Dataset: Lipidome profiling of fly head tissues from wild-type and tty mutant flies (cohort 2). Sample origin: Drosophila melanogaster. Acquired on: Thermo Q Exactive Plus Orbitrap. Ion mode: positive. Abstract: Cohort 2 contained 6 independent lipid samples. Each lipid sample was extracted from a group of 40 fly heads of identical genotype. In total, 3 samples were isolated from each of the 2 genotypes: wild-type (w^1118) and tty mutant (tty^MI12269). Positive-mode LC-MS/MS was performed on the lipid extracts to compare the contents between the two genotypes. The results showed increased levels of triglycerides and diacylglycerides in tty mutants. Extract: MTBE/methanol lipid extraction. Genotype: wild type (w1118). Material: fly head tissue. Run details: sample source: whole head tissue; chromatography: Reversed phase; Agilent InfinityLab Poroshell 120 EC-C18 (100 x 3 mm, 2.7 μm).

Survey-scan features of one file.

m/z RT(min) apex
565.374 7.98 3.9e5
313.321 7.98 2.4e5
327.078 7.99 3.9e5
302.138 7.99 2.8e5
543.862 7.99 1.5e5
389.373 7.99 1.5e5
324.250 8.00 1.1e6
414.182 8.00 2.1e5
410.311 8.00 1.4e5
315.156 8.00 1.4e5
528.337 8.00 1.3e5
543.361 8.01 3.0e5
371.240 8.02 1.7e5
431.891 8.02 1.5e5
556.368 8.03 2.3e5
331.241 8.03 1.6e5
366.284 8.04 1.3e5
450.872 8.05 1.1e6
434.882 8.05 4.5e5
521.348 8.05 2.1e5
527.261 8.05 1.9e5
472.838 8.05 1.7e5
578.382 8.05 1.4e5
470.251 8.05 1.3e5
447.914 8.06 5.7e5
445.917 8.06 3.0e5
545.271 8.06 1.7e5
322.258 8.06 1.3e5
468.843 8.07 4.3e5
331.187 8.07 3.1e5
300.165 8.07 1.3e5
456.863 8.08 7.4e5
534.355 8.08 4.0e5
470.841 8.08 3.5e5
432.885 8.09 1.1e6
428.891 8.09 6.8e5
381.109 8.09 5.4e5
335.257 8.09 4.6e5
449.911 8.09 4.4e5
618.272 8.09 4.0e5
327.214 8.09 2.6e5
510.318 8.09 2.3e5
453.873 8.09 2.3e5
466.846 8.09 2.2e5
451.908 8.09 2.0e5
455.870 8.09 1.8e5
457.255 8.09 1.8e5
499.334 8.09 1.4e5
840.566 8.09 1.4e5
512.342 8.10 4.9e5
613.317 8.10 2.2e5
315.135 8.10 2.1e5
447.138 8.10 2.1e5
639.251 8.12 2.8e5
796.540 8.12 2.0e5
633.233 8.12 1.3e5
617.269 8.13 1.2e6
361.183 8.13 8.9e5
424.245 8.13 4.6e5
432.265 8.13 1.9e5
1006.650 8.13 1.7e5
708.285 8.13 1.4e5
378.323 8.13 2.9e5
490.329 8.14 6.1e5
512.844 8.14 2.7e5
466.292 8.15 7.7e5
564.230 8.15 5.3e5
488.274 8.15 2.9e5
332.331 8.16 9.6e5
522.272 8.16 7.6e5
612.313 8.16 7.4e5
543.252 8.16 7.0e5
707.281 8.16 3.3e5
962.624 8.16 3.1e5
1084.467 8.16 1.7e5
389.214 8.16 1.6e5
753.518 8.16 1.4e5
574.185 8.17 1.7e5
382.113 8.17 1.4e5
578.280 8.18 6.5e5
586.212 8.18 1.8e5
565.233 8.18 1.4e5
311.257 8.19 6.1e5
593.269 8.19 1.2e6
468.316 8.19 6.6e5
708.488 8.19 6.5e5
446.303 8.19 6.0e5
388.211 8.19 5.4e5
445.277 8.19 5.2e5
918.598 8.19 4.6e5
416.242 8.19 4.0e5
752.514 8.19 3.7e5
558.213 8.19 3.2e5
615.251 8.19 2.5e5
507.271 8.19 1.9e5
588.313 8.19 1.9e5
879.527 8.19 1.7e5
394.292 8.20 2.3e5
310.235 8.20 1.9e5
329.316 8.20 1.8e5
335.165 8.20 1.4e5
874.572 8.22 6.9e5
1040.441 8.23 2.0e5
357.256 8.23 1.6e5
528.373 8.23 1.3e5
424.791 8.24 2.0e5
317.208 8.24 1.5e5
664.462 8.26 1.0e6
830.546 8.26 8.2e5
352.305 8.26 4.3e5
835.501 8.26 2.1e5
611.192 8.26 1.5e5
1041.444 8.26 1.3e5
424.290 8.26 4.1e5
325.234 8.26 2.7e5
834.577 8.26 1.9e5
606.237 8.26 1.4e5
669.417 8.26 1.3e5
335.278 8.27 1.5e5
402.277 8.28 2.3e5
820.598 8.28 2.1e5
419.315 8.28 1.8e5
786.519 8.29 1.0e6
621.439 8.29 5.2e5
518.248 8.29 3.5e5
791.475 8.29 3.3e5
301.177 8.29 1.6e5
777.575 8.29 1.6e5
396.310 8.29 1.5e5
506.360 8.30 1.3e5
397.303 8.31 1.3e5
787.523 8.32 4.3e5
790.550 8.32 2.8e5
625.391 8.32 1.9e5
821.533 8.32 1.9e5
843.546 8.32 1.4e5
465.260 8.32 6.2e5
357.261 8.32 2.8e5
484.347 8.32 1.6e5
792.478 8.32 1.3e5
447.250 8.33 1.4e5
539.025 8.34 1.4e5
743.496 8.35 4.2e5
505.253 8.35 3.8e5
746.524 8.35 3.8e5
747.448 8.35 3.7e5
378.357 8.35 3.2e5
581.365 8.35 2.7e5
822.035 8.35 2.0e5
996.415 8.35 1.9e5
733.549 8.35 1.7e5
412.341 8.35 1.5e5
776.572 8.36 3.8e5
799.520 8.36 2.9e5
762.985 8.36 1.5e5
541.277 8.36 1.3e5
339.250 8.37 3.1e5
549.179 8.38 1.1e6
777.506 8.38 3.7e5
484.274 8.38 3.3e5
309.282 8.38 2.2e5
742.493 8.38 1.0e6
698.467 8.38 9.3e5
598.327 8.38 6.1e5
725.349 8.38 6.0e5
755.493 8.38 4.7e5
612.344 8.38 4.2e5
800.021 8.38 2.9e5
696.444 8.38 1.8e5
704.426 8.38 1.6e5
779.984 8.38 1.5e5
997.418 8.38 1.3e5
733.480 8.39 5.2e5
528.250 8.39 4.7e5
718.457 8.39 1.8e5
308.279 8.40 1.2e6
702.498 8.40 4.8e5
514.290 8.40 2.3e5
740.470 8.40 2.0e5
674.431 8.40 1.8e5
755.995 8.41 5.1e5
732.545 8.41 4.7e5
326.377 8.41 4.1e5
778.008 8.41 4.0e5
703.422 8.41 3.8e5
550.183 8.41 3.7e5
699.470 8.41 3.2e5
400.332 8.41 3.1e5
862.608 8.41 3.1e5
726.353 8.41 2.9e5
354.276 8.41 2.8e5
906.634 8.41 2.0e5
673.448 8.41 1.6e5
440.321 8.41 1.5e5
950.660 8.41 1.3e5
641.266 8.42 8.0e5
492.307 8.42 6.2e5
368.292 8.42 2.9e5
313.143 8.42 2.5e5
655.444 8.42 2.2e5
756.497 8.42 2.0e5
735.958 8.42 1.9e5
630.191 8.42 1.8e5
628.425 8.42 1.6e5
757.971 8.42 1.3e5
420.307 8.43 4.2e5
524.349 8.43 1.3e5
733.982 8.44 4.5e5
480.308 8.44 2.9e5
778.510 8.44 1.6e5
651.221 8.44 1.6e5
500.370 8.45 1.1e6
421.232 8.45 6.4e5
654.441 8.45 6.1e5
577.413 8.45 5.8e5
658.472 8.45 5.7e5
711.969 8.45 5.5e5
688.519 8.45 5.0e5
581.298 8.45 4.9e5
537.339 8.45 4.3e5
659.396 8.45 3.9e5
629.422 8.45 3.6e5
738.462 8.45 2.6e5
471.271 8.45 2.3e5
759.391 8.45 1.9e5
416.336 8.45 1.8e5
762.483 8.45 1.5e5
663.427 8.45 1.3e5
360.289 8.45 1.3e5
459.189 8.45 1.3e5
487.188 8.45 4.7e5
420.295 8.45 2.3e5
335.125 8.45 1.9e5
621.323 8.45 1.3e5
393.308 8.46 2.1e5
561.281 8.46 1.7e5
400.180 8.47 7.2e5
599.308 8.47 6.1e5
466.210 8.47 5.9e5
818.582 8.47 5.4e5
644.493 8.47 4.8e5
435.314 8.47 3.9e5
621.290 8.47 2.3e5
765.399 8.47 2.2e5
642.270 8.47 2.2e5
781.446 8.47 2.2e5
659.476 8.47 1.9e5
660.400 8.47 1.8e5
481.180 8.47 1.5e5
652.418 8.47 1.3e5
667.441 8.48 5.4e5
689.956 8.48 4.4e5
377.316 8.48 1.8e5
481.171 8.48 1.4e5
1118.576 8.48 1.3e5
893.419 8.48 1.3e5
711.467 8.50 5.8e5
493.312 8.50 5.6e5
635.248 8.50 2.9e5
422.235 8.50 1.3e5
560.238 8.50 1.3e5
598.183 8.50 1.3e5
488.357 8.51 1.2e6
545.267 8.51 1.2e6
366.263 8.51 1.0e6
614.446 8.51 6.1e5
689.454 8.51 5.7e5
661.355 8.51 4.2e5
667.943 8.51 3.6e5
392.263 8.51 3.0e5
615.370 8.51 2.8e5
584.399 8.51 1.5e5
611.418 8.51 1.5e5
371.326 8.51 1.5e5
330.336 8.51 2.7e5
324.216 8.51 1.9e5
383.144 8.51 1.7e5
696.946 8.51 1.5e5
582.210 8.51 1.5e5
512.378 8.51 1.4e5
566.246 8.52 8.3e5
645.428 8.52 4.6e5
560.228 8.52 3.9e5
364.229 8.52 1.6e5
747.477 8.52 1.4e5
600.467 8.53 5.4e5
380.279 8.53 3.9e5
610.415 8.53 3.4e5
433.234 8.53 2.9e5
367.266 8.53 2.7e5
546.270 8.53 2.5e5
401.175 8.53 2.4e5
819.585 8.53 2.4e5
576.201 8.53 2.1e5
615.450 8.53 2.0e5
545.329 8.53 1.8e5
669.919 8.53 1.5e5
668.444 8.53 1.5e5
418.308 8.53 1.4e5
662.358 8.53 1.3e5
450.261 8.54 6.9e5
630.405 8.54 1.7e5
691.932 8.54 1.6e5
588.227 8.55 2.5e5
317.114 8.55 2.3e5
1043.556 8.56 1.4e5
531.268 8.57 8.8e5
774.556 8.57 8.0e5
570.420 8.57 7.2e5
449.286 8.57 4.3e5
526.313 8.57 4.1e5
389.111 8.57 2.8e5
473.265 8.57 2.6e5
557.444 8.57 2.4e5
438.357 8.57 2.3e5
575.375 8.57 2.1e5
411.093 8.57 1.9e5
566.389 8.57 1.8e5
601.470 8.57 1.8e5
496.346 8.57 1.8e5
540.373 8.57 1.7e5
703.452 8.57 1.7e5
553.250 8.57 1.5e5
473.308 8.57 1.4e5
646.431 8.57 1.3e5
619.402 8.57 1.3e5
567.249 8.58 2.2e5
387.329 8.59 2.0e5
510.282 8.59 1.6e5
491.276 8.60 1.1e6
556.441 8.60 5.7e5
506.263 8.60 4.6e5
409.234 8.60 4.1e5
623.415 8.60 4.1e5
386.326 8.60 3.4e5
601.402 8.60 3.2e5
419.274 8.60 3.2e5
571.344 8.60 2.1e5
438.261 8.60 2.0e5
527.317 8.60 1.8e5
420.270 8.60 1.3e5
332.315 8.60 1.3e5
344.225 8.61 1.3e5
504.271 8.62 2.3e5
444.331 8.63 8.3e5
731.533 8.63 5.6e5
335.257 8.63 4.7e5
429.281 8.63 2.1e5
501.302 8.63 2.0e5
623.917 8.63 1.9e5
601.904 8.63 1.7e5
440.336 8.63 1.3e5
526.394 8.64 9.4e5
531.349 8.64 3.4e5
579.389 8.64 2.3e5
319.224 8.64 3.5e5
470.224 8.64 1.5e5
650.136 8.65 1.7e5
314.276 8.65 1.6e5
595.284 8.66 1.1e6
400.305 8.66 3.8e5
575.308 8.66 1.8e5
468.352 8.66 1.3e5
392.339 8.67 2.7e5
385.255 8.67 2.1e5
391.223 8.67 1.9e5
408.250 8.67 1.5e5
688.509 8.67 1.5e5
557.877 8.67 1.3e5
579.891 8.68 1.7e5
431.216 8.68 1.6e5
353.151 8.68 1.4e5
383.272 8.68 1.3e5
617.266 8.69 2.1e5
452.321 8.69 1.9e5
512.415 8.70 5.6e5
405.260 8.70 3.3e5
457.276 8.70 3.1e5
379.206 8.70 2.6e5
691.459 8.70 1.4e5
482.368 8.70 1.1e6
341.229 8.70 2.2e5
360.275 8.70 1.9e5
381.254 8.72 1.9e5
570.384 8.72 1.7e5
359.272 8.73 6.7e5
556.279 8.73 5.7e5
542.312 8.73 4.2e5
596.288 8.73 3.2e5
369.224 8.73 2.0e5
973.551 8.73 1.6e5
644.483 8.73 1.5e5
534.267 8.73 1.4e5
535.362 8.73 1.3e5
446.323 8.74 6.9e5
468.389 8.74 4.7e5
571.416 8.74 3.8e5
402.357 8.75 2.9e5
311.257 8.76 1.2e6
409.287 8.76 3.0e5
